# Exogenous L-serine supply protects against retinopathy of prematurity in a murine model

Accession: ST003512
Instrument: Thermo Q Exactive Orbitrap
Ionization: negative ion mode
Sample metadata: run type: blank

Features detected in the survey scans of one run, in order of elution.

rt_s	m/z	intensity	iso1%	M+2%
331	208.9259	3.8e4	-	-
333	106.0591	8.8e4	-	-
334	235.9521	6.6e4	-	-
338	117.0192	6.1e4	-	-
338	135.0297	5.0e4	-	-
351	106.0597	6.4e4	-	-
351	106.0202	6.2e4	-	-
356	106.0592	7.0e4	-	-
360	115.0386	4.3e4	-	-
362	134.0457	5.0e4	-	-
364	135.0297	4.4e4	-	-
366	111.0186	9.1e4	-	-
366	72.9918	6.9e4	-	-
366	99.0187	6.6e4	-	-
366	120.0188	6.5e4	-	-
366	96.0078	5.9e4	-	-
366	138.0294	4.8e4	-	-
366	114.0182	4.4e4	-	-
371	137.0341	1.2e5	-	-
371	93.0445	5.5e4	-	-
372	106.0593	7.8e4	-	-
379	117.0192	5.8e4	-	-
379	135.0297	4.0e4	-	-
391	106.0195	6.3e4	-	-
396	106.0202	4.0e4	-	-
409	116.9271	1.2e5	-	-
414	191.0181	1.9e5	6	-
414	129.0178	1.5e5	-	-
415	89.0230	5.6e5	-	-
418	106.0199	5.3e4	-	-
432	106.0597	3.8e4	-	-
443	185.0551	3.8e4	-	-
454	292.8902	6.8e4	-	-
459	128.0338	4.5e5	4	-
465	267.0722	9.1e4	10	-
484	155.9454	6.0e4	-	-
488	171.0661	9.0e4	9	5
497	172.9564	1.4e6	-	-
497	154.9458	7.7e5	-	-
497	173.9559	1.1e5	-	-
497	194.8671	8.3e4	-	-
497	196.8653	7.9e4	-	-
497	174.9532	7.3e4	-	-
497	107.9327	6.8e4	-	-
500	196.9928	1.8e5	-	-
500	105.9345	1.7e5	-	-
500	129.0178	6.9e4	-	-
500	203.0810	5.3e4	11	-
500	166.0528	5.1e4	-	-
500	191.0181	4.0e4	-	-
508	109.9406	4.5e4	-	-
510	187.0959	3.7e4	12	-
511	135.9435	6.1e5	2	35
511	126.9035	5.4e4	-	-
512	115.0022	1.1e5	-	-
512	224.8763	5.8e4	-	-
512	203.8674	4.9e4	-	-
512	205.8656	4.2e4	-	-
512	184.9364	3.7e4	-	-
523	129.0178	1.0e5	5	-
525	169.8324	5.3e5	-	-
525	132.8663	5.0e5	-	-
525	167.8352	4.1e5	-	-
525	171.8301	1.9e5	-	-
525	136.8616	1.1e5	-	-
525	173.8275	4.8e4	-	-
526	123.9005	5.7e5	1	32
526	208.9331	5.6e5	-	-
526	134.8636	3.6e5	-	-
526	210.9301	2.2e5	-	-
526	286.9106	1.1e5	-	-
526	209.9327	4.7e4	14	35
526	288.9077	4.4e4	-	-
527	250.9802	5.6e4	-	-
529	107.0429	7.4e4	-	-
530	127.8958	6.5e4	-	-
530	223.7969	4.5e4	-	-
530	221.7991	3.9e4	-	-
532	212.8333	9.0e4	-	-
533	214.8314	8.9e4	-	-
550	282.0831	1.1e5	11	-
551	135.0284	2.6e5	-	-
554	191.0546	1.3e5	8	-
562	156.9427	4.0e4	-	-
572	194.9383	9.8e4	-	-
583	181.0126	3.8e4	-	-
584	165.0177	4.3e6	8	1
584	121.0279	1.9e6	6	-
588	145.0504	7.7e4	-	-
592	180.0651	1.0e5	8	-
595	165.0389	4.4e4	-	-
607	134.0457	4.4e4	-	-
609	166.0528	4.4e4	-	-
610	346.0544	4.8e5	9	-
616	145.0505	5.2e4	10	-
618	156.9428	4.2e4	-	-
621	131.0348	3.7e4	-	-
625	241.0105	8.8e4	-	-
630	174.0393	2.8e5	6	-
630	96.9761	7.6e4	-	-
631	310.9007	4.7e4	-	-
634	232.9233	2.5e5	-	-
634	196.9928	2.1e5	-	-
634	195.0495	1.7e5	7	-
635	154.9458	9.1e5	-	-
636	174.9533	9.5e4	-	-
636	155.9454	7.4e4	-	-
636	134.9716	3.8e4	-	-
639	194.9384	9.0e4	-	-
641	145.0505	3.8e4	-	-
643	174.0393	5.9e4	-	-
643	129.0178	3.7e4	-	-
645	147.0284	1.6e5	5	-
652	129.0179	4.9e4	-	-
653	323.0273	1.2e5	9	-
654	132.8664	1.8e5	-	-
654	205.8311	8.3e4	14	-
654	134.8633	7.1e4	-	-
654	191.0182	6.1e4	-	-
654	136.8617	3.7e4	-	-
656	117.0179	6.4e4	-	-
664	173.9560	1.5e5	13	-
665	156.9428	4.2e4	-	-
667	172.9564	1.7e6	-	-
667	292.8902	7.2e4	-	-
669	166.0528	3.9e4	-	-
672	229.0104	1.0e5	5	-
674	146.0443	1.9e6	4	-
674	128.0338	2.3e5	4	-
674	102.0546	2.0e5	4	-
674	171.0049	1.6e5	-	-
674	168.0263	1.1e5	6	-
678	124.0059	1.6e6	1	3
679	79.9561	4.1e4	-	-
679	297.9712	3.7e4	-	-
685	115.0022	1.4e5	-	-
690	132.0286	1.8e6	3	-
690	88.0390	1.9e5	3	-
690	347.0385	8.6e4	11	-
692	154.0106	6.9e4	4	-
692	137.0392	5.5e4	-	-
693	118.0495	1.2e5	4	-
697	426.0208	1.7e5	10	2
699	133.0127	1.6e6	4	1
703	130.0495	6.8e4	-	-
711	145.0505	4.4e4	-	-
711	131.0348	3.7e4	-	-
714	232.9233	2.3e5	-	-
714	310.9007	3.9e4	-	-
717	292.8902	6.3e4	-	-
718	96.9760	7.9e4	-	-
718	156.9428	3.9e4	-	-
721	166.9822	1.5e5	-	-
722	322.0432	5.2e4	13	-
722	126.9035	4.5e4	-	-
724	88.0390	2.4e5	2	-
724	130.0607	7.4e4	-	-
724	298.1119	4.1e4	10	-
725	167.0422	6.6e4	6	-
726	145.0603	2.0e6	4	-
726	131.0447	1.4e5	3	-
726	319.0257	1.3e5	-	-
726	127.0498	1.3e5	5	3
726	128.0338	8.2e4	-	-
726	166.0528	4.0e4	-	-
728	194.8671	1.8e5	3	96
728	203.8329	8.2e4	-	-
728	259.0211	5.1e4	8	-
728	265.0194	4.2e4	-	-
728	183.9984	4.2e4	-	-
732	252.9229	2.8e5	-	-
732	312.8897	1.2e5	-	-
732	330.9002	5.2e4	19	-
732	118.9971	4.6e4	-	-
733	174.9454	9.2e5	-	-
733	234.9123	3.6e5	-	-
733	138.9691	1.3e5	-	-
734	105.9345	3.3e5	-	-
734	107.9327	1.4e5	-	-
737	402.9934	6.5e4	11	-
737	374.8455	5.4e4	17	-
738	254.9119	8.6e5	-	-
738	314.8787	3.2e5	-	-
738	296.8681	9.3e4	-	-
738	255.9115	4.0e4	-	-
740	216.9270	9.5e4	-	-
741	236.9013	5.2e5	-	-
741	394.8448	1.1e5	11	9
741	314.9039	6.7e4	-	-
741	423.1596	6.5e4	20	-
741	437.1752	5.2e4	15	-
741	96.9506	3.7e4	-	-
742	334.8782	4.3e5	5	3
742	292.9221	1.7e5	-	-
742	414.8444	9.4e4	-	-
742	409.1439	7.2e4	19	-
742	168.9891	4.3e4	-	-
744	96.9680	4.2e6	-	-
744	176.9344	7.2e5	-	-
745	78.9577	2.9e6	-	-
745	194.9450	1.0e6	-	-
745	158.9238	5.9e4	-	-
745	512.8213	5.8e4	-	-
746	196.8933	2.6e5	-	-
746	178.8827	5.5e4	-	-
748	106.0396	1.0e6	4	1
748	107.0348	3.8e5	4	-
748	132.0551	7.4e4	-	-
748	401.0586	4.5e4	20	-
748	96.9851	3.7e4	-	-
749	303.0820	1.8e5	13	-
749	285.0715	7.8e4	12	-
749	91.0288	4.9e4	-	-
749	163.0609	4.1e4	-	-
749	122.0344	4.0e4	-	-
751	401.0493	9.6e4	14	-
752	274.8709	7.7e4	-	-
753	154.0606	6.3e4	-	-
757	362.0493	6.5e5	8	-
757	131.0348	7.4e4	-	-
757	145.0504	6.6e4	-	-
757	121.0504	4.6e4	-	-
759	194.9043	1.5e5	-	-
761	165.0389	9.7e4	-	-
761	88.9867	7.1e4	-	-
761	191.0182	7.0e4	-	-
761	209.0288	5.1e4	-	-
763	96.9759	8.9e4	-	-
763	259.0211	8.8e4	7	-
763	184.9841	4.7e4	-	-
763	74.0234	4.4e4	-	-
764	194.9355	2.6e5	-	-
764	356.9884	4.7e4	-	-
764	270.9240	3.7e4	-	-
765	254.9023	1.9e5	-	-
765	236.8917	7.2e4	-	-
765	175.9353	5.9e4	-	-
767	275.0872	4.6e4	-	-
768	96.9758	2.3e5	-	-
768	96.9418	1.6e5	-	-
768	176.9153	8.5e4	-	-
768	196.8837	4.7e4	-	-
770	96.9585	2.7e7	-	-
770	194.9259	7.2e6	0	8
770	98.9628	1.6e5	-	-
770	97.9580	1.5e5	-	-
770	259.8380	5.7e4	-	-
770	218.9037	4.0e4	-	-
771	83.0237	1.1e5	-	-
771	118.9405	9.0e4	-	-
771	195.9252	7.9e4	-	-
771	254.8929	6.6e4	-	-
771	148.0500	5.1e4	-	-
771	136.0501	4.1e4	-	-
771	90.0084	4.1e4	-	-
772	96.9757	1.6e5	-	-
772	232.8819	8.6e4	-	-
774	96.9414	2.5e5	-	-
774	79.9560	1.4e5	-	-
774	196.9300	8.4e4	-	-
774	236.8822	6.9e4	-	-
774	194.8770	4.6e4	-	-
775	98.9543	1.3e6	-	-
775	216.9079	4.6e5	-	-
775	336.8574	5.5e4	-	-
775	156.9252	5.1e4	-	-
775	330.8402	4.4e4	-	-
775	171.0660	4.0e4	-	-
775	157.0503	3.7e4	-	-
776	96.9405	6.5e4	-	-
776	203.8329	3.9e4	-	-
778	174.9358	1.3e6	-	-
778	96.9761	1.2e5	-	-
779	216.9173	5.1e4	-	-
780	194.9352	1.3e5	-	-
780	252.9133	1.0e5	-	-
780	270.9240	7.6e4	-	-
780	348.9013	3.7e4	-	-
782	228.9197	5.5e4	-	-
783	88.9866	5.6e5	1	-
783	259.0211	8.9e4	10	-
783	194.9450	5.6e4	-	-
783	288.9483	5.0e4	-	-
783	176.9344	4.4e4	-	-
783	196.8933	4.0e4	-	-
785	140.0102	1.5e6	1	-
785	237.9873	8.4e4	-	-
785	297.9541	5.6e4	-	-
785	386.0321	5.6e4	-	-
785	154.9735	4.0e4	-	-
785	281.0296	4.0e4	-	-
786	173.0076	1.0e5	6	-
786	129.0178	5.6e4	-	-
789	217.9877	1.0e5	-	-
789	259.9693	4.8e4	-	-
789	209.0288	3.9e4	-	-
791	254.9120	7.7e4	-	-
791	165.0389	7.4e4	-	-
791	295.9651	4.9e4	-	-
792	236.9013	4.5e4	-	-
795	133.0127	1.3e5	-	-
800	425.0792	8.6e4	12	8
803	174.9454	5.7e5	-	-
804	234.9123	2.7e5	-	-
804	252.9229	2.3e5	-	-
804	312.8897	9.7e4	-	-
807	109.0393	1.1e5	5	-
807	205.0339	4.9e4	-	-
810	330.9003	5.8e4	17	-
810	175.0233	5.6e4	-	-
817	114.9348	2.3e5	-	-
817	166.9736	8.1e4	-	-
817	244.9511	5.0e4	-	-
817	131.0348	4.9e4	-	-
818	305.0673	1.6e5	19	-
819	611.1432	8.6e5	18	6
819	633.1252	4.6e4	26	-
821	182.0573	4.8e4	-	-
822	191.0182	3.7e6	6	1
822	111.0073	3.6e5	-	-
822	173.0076	4.3e4	-	-
825	179.0546	1.9e5	5	-
826	225.0979	7.7e4	11	-
830	442.0156	9.4e4	11	-
830	221.0587	4.4e4	-	-
836	131.0348	6.7e4	-	-
847	328.0450	1.3e5	16	-
862	166.0529	3.9e4	-	-
873	156.9428	3.9e4	-	-
888	230.5284	1.4e5	16	-
888	462.0655	5.9e4	17	-
891	535.0829	4.3e4	34	-
891	240.8694	4.2e4	-	-
892	112.9358	3.0e5	-	-
907	117.9272	5.7e4	-	-
907	272.8820	4.0e4	-	-
907	165.0178	3.8e4	-	-
909	116.9271	6.2e5	-	-
909	194.9044	5.5e5	-	-
910	195.9044	6.9e4	-	-
913	156.9427	4.7e4	-	-
921	233.9229	4.5e4	-	-
930	310.9008	6.1e4	-	-
931	232.9234	3.0e5	-	-
931	109.0393	6.8e4	-	-
931	156.9428	4.4e4	-	-
935	106.0396	6.4e5	4	1
935	107.0349	2.2e5	3	-
935	132.0553	5.9e4	-	-
935	145.0505	5.3e4	7	-
935	131.0349	4.1e4	-	-
938	320.0611	4.1e6	11	1
938	302.0506	2.2e6	-	-
938	191.0183	8.9e5	6	1
938	240.0501	6.1e5	11	-
938	110.0233	3.1e5	4	-
938	342.0429	2.4e5	11	-
938	111.0074	9.9e4	6	-
938	216.0500	6.7e4	9	-
938	284.0401	6.0e4	17	-
938	358.0170	5.3e4	12	-
938	128.0339	5.2e4	-	-
938	364.0250	4.8e4	13	-
970	194.8672	9.6e4	-	-
973	233.9229	5.5e4	-	-
975	155.9454	1.0e5	-	-
977	174.9533	1.3e5	-	-
977	156.9427	5.7e4	-	-
979	154.9459	1.3e6	-	-
982	172.9564	2.4e6	-	-
982	196.9929	2.6e5	-	-
982	107.0349	1.0e5	6	-
982	194.9384	9.0e4	-	-
984	232.9234	3.8e5	-	-
984	166.9823	2.4e5	-	-
984	173.9560	2.1e5	-	-
989	292.8903	1.1e5	-	-
989	310.9008	6.9e4	-	-
995	194.8672	1.1e5	-	-
995	111.0074	6.9e4	-	-
997	137.9391	4.0e4	-	-
997	313.1632	3.7e4	-	-
999	238.8903	1.7e7	0	2
999	316.8677	1.4e6	-	-
999	158.9239	6.6e5	-	-
999	260.8724	6.5e5	-	-
999	394.8449	4.0e5	9	7
999	298.8571	3.8e5	-	-
999	78.9577	3.1e5	-	-
999	297.1517	2.9e5	19	5
999	376.8344	2.3e5	12	9
999	118.9408	2.1e5	-	-
999	478.7893	1.6e5	-	-
999	174.9360	1.3e5	-	-
999	282.8543	1.0e5	-	-
999	500.7713	8.1e4	-	-
999	268.8549	6.6e4	-	-
999	257.8638	5.6e4	-	-
999	522.7531	3.9e4	-	-
999	318.8645	3.7e4	-	-
